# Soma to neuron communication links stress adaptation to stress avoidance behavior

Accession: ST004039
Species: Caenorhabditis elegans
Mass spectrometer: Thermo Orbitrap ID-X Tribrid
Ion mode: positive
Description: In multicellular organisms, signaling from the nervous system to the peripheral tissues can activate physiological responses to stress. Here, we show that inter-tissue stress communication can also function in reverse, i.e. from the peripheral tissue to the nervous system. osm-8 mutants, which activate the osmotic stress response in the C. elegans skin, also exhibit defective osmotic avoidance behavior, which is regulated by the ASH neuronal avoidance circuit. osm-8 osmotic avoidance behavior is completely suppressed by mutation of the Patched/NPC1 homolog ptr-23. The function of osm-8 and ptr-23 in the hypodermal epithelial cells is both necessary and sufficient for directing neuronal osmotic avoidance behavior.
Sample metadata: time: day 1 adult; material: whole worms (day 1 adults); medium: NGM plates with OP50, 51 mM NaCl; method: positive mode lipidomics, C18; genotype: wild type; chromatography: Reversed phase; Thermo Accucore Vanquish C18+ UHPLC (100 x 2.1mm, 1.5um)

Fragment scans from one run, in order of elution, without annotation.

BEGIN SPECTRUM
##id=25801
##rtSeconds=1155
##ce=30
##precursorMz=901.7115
95.085: 1.00 | 97.101: 0.38 |
109.101: 0.92 | 119.086: 0.53 |
121.101: 0.47 | 123.117: 0.57 |
131.085: 0.58 | 135.117: 0.45 |
184.073: 0.50 | 197.137: 0.43 |
326.278: 0.42 | 585.488: 0.51 |
587.505: 0.77 | 588.510: 0.76 |
590.529: 0.50 | 775.250: 0.40
END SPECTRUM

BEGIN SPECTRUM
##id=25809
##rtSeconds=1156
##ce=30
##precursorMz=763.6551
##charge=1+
100.003: 0.04 | 102.127: 1.00 |
340.323: 0.08 | 718.785: 0.05
END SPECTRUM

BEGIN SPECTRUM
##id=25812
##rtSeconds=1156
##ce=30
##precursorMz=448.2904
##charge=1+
67.895: 0.10 | 77.069: 0.09 |
88.112: 1.00 | 102.128: 0.16
END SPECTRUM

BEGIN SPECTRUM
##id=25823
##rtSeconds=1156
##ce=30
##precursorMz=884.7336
95.085: 0.41 | 97.102: 0.27 |
399.692: 0.25 | 884.743: 1.00
END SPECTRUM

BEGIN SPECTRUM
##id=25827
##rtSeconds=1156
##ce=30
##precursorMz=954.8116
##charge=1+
118.070: 0.86 | 121.102: 1.00
END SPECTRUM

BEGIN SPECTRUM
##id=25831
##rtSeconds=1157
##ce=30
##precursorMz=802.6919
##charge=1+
101.897: 0.24 | 184.073: 1.00 |
253.095: 0.24 | 329.263: 0.25 |
597.446: 0.25 | 598.615: 0.28 |
644.872: 0.26
END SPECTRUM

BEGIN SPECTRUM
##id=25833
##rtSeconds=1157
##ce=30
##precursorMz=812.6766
93.070: 0.53 | 95.085: 1.00 |
97.101: 0.53 | 105.070: 0.47 |
109.101: 0.72 | 121.102: 0.48 |
135.117: 0.80 | 184.074: 0.66 |
197.081: 1.00 | 450.332: 0.55 |
457.248: 0.53 | 545.460: 0.58 |
569.461: 0.59
END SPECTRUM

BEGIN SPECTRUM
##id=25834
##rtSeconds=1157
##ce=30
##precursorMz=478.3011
88.112: 1.00
END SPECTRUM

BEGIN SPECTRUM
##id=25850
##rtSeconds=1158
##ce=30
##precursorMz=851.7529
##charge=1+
109.102: 0.76 | 121.101: 0.41 |
123.117: 0.53 | 294.722: 0.37 |
473.989: 0.33 | 487.011: 0.34 |
531.447: 0.33 | 532.446: 0.49 |
534.456: 0.57 | 548.477: 0.81 |
561.492: 0.41 | 562.493: 0.46 |
576.514: 0.44 | 590.527: 1.00
END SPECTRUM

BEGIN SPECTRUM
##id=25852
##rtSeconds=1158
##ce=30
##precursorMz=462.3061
88.112: 1.00 | 102.128: 0.75 |
161.802: 0.19 | 440.687: 0.20
END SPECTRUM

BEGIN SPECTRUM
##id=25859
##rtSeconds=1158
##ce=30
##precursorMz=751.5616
88.112: 1.00 | 89.116: 0.11 |
270.706: 0.05 | 463.522: 0.06
END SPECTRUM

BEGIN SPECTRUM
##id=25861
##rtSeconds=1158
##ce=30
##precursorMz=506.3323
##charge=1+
77.335: 0.16 | 79.577: 0.17 |
79.692: 0.17 | 86.189: 0.18 |
88.112: 1.00 | 114.350: 0.18 |
127.358: 0.15 | 130.438: 0.16 |
205.120: 0.17 | 292.780: 0.17
END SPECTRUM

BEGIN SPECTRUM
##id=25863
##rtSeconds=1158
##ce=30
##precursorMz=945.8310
102.128: 0.77 | 121.101: 0.86 |
293.210: 1.00 | 294.215: 0.95 |
602.668: 0.76 | 617.541: 0.98 |
643.457: 0.81
END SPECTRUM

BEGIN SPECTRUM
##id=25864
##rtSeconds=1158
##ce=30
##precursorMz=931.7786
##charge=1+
109.101: 1.00 | 156.881: 0.60 |
161.133: 0.58 | 170.800: 0.50 |
527.485: 0.69 | 602.497: 0.61 |
743.414: 0.63 | 790.164: 0.60
END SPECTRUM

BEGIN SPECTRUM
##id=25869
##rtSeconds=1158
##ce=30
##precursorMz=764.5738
82.188: 0.04 | 85.776: 0.05 |
102.128: 1.00 | 241.714: 0.04 |
323.815: 0.05 | 722.174: 0.05
END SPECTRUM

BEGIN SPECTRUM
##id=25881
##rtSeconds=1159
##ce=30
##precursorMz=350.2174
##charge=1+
55.227: 0.88 | 74.969: 0.97 |
87.754: 0.85 | 95.666: 0.90 |
134.467: 0.98 | 244.953: 1.00
END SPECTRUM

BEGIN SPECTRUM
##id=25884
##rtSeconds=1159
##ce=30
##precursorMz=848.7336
95.086: 1.00 | 254.320: 0.52 |
563.469: 0.98 | 575.498: 0.72 |
589.520: 0.82 | 693.691: 0.51
END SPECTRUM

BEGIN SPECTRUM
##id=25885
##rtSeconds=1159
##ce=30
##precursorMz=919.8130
97.101: 0.44 | 109.101: 0.99 |
121.101: 0.99 | 123.118: 0.74 |
131.086: 0.46 | 133.101: 0.57 |
135.117: 0.75 | 141.070: 0.42 |
149.046: 0.42 | 215.748: 0.43 |
221.084: 0.87 | 225.043: 0.62 |
239.096: 0.71 | 265.254: 0.43 |
293.212: 0.52 | 295.104: 0.49 |
299.061: 0.59 | 325.066: 0.40 |
587.506: 0.65 | 589.518: 1.00 |
590.529: 0.49 | 601.511: 0.98 |
603.529: 0.59 | 617.529: 0.56 |
646.273: 0.50 | 802.923: 0.45
END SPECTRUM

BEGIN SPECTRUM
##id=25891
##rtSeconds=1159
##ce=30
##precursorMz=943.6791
121.102: 0.08 | 184.151: 0.07 |
410.934: 0.06 | 426.269: 0.08 |
435.526: 0.07 | 508.195: 0.08 |
641.457: 0.21 | 665.457: 0.14 |
943.684: 1.00
END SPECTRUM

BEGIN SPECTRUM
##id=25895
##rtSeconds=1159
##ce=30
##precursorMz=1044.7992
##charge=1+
193.106: 0.28 | 310.105: 0.23 |
310.310: 0.64 | 353.304: 0.43 |
396.073: 0.25 | 637.520: 1.00
END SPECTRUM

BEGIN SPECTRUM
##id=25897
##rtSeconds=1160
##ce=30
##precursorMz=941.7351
107.086: 0.26 | 124.912: 0.25 |
147.898: 0.27 | 341.304: 0.26 |
737.063: 0.28 | 941.728: 1.00
END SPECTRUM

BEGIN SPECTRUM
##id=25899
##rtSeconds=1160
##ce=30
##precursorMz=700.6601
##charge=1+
81.070: 0.95 | 83.085: 0.69 |
85.102: 0.35 | 95.085: 0.90 |
97.101: 0.52 | 109.101: 0.79 |
121.101: 0.49 | 123.117: 0.84 |
135.117: 0.37 | 149.133: 0.31 |
157.865: 0.32 | 304.231: 0.30 |
305.247: 1.00 | 440.381: 0.89 |
525.480: 0.40
END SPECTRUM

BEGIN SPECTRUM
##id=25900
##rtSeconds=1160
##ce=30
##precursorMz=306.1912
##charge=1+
83.374: 1.00 | 222.904: 0.93
END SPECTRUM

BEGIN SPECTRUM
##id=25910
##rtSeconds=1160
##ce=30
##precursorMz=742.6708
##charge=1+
184.072: 0.93 | 325.834: 0.68 |
535.900: 1.00 | 658.900: 0.86
END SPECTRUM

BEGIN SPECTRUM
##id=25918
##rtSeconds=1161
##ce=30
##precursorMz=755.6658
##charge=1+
88.112: 1.00 | 145.829: 0.37 |
184.074: 0.42 | 342.084: 0.45 |
474.439: 0.42 | 560.121: 0.47
END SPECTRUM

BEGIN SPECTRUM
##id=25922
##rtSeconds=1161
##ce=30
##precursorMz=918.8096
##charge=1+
109.101: 0.94 | 120.880: 0.39 |
121.101: 0.76 | 123.115: 0.41 |
135.117: 0.75 | 161.132: 0.32 |
293.212: 1.00 | 393.415: 0.32 |
589.518: 0.82 | 602.529: 0.49 |
603.533: 0.50 | 723.598: 0.34
END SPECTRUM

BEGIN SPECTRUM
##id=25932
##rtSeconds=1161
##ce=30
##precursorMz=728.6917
81.422: 0.88 | 110.830: 0.87 |
227.405: 1.00
END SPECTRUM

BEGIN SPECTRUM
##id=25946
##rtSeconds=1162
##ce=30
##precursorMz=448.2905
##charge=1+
88.112: 1.00 | 102.127: 0.20 |
137.604: 0.10 | 189.765: 0.09 |
252.543: 0.11
END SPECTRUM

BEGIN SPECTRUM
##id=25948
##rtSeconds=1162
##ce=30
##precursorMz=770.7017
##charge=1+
88.112: 1.00 | 96.127: 0.44 |
184.073: 0.49 | 389.724: 0.37
END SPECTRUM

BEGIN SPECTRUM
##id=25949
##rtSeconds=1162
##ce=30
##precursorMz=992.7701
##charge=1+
125.921: 0.87 | 141.176: 0.79 |
164.903: 1.00 | 184.157: 0.80 |
227.814: 0.79
END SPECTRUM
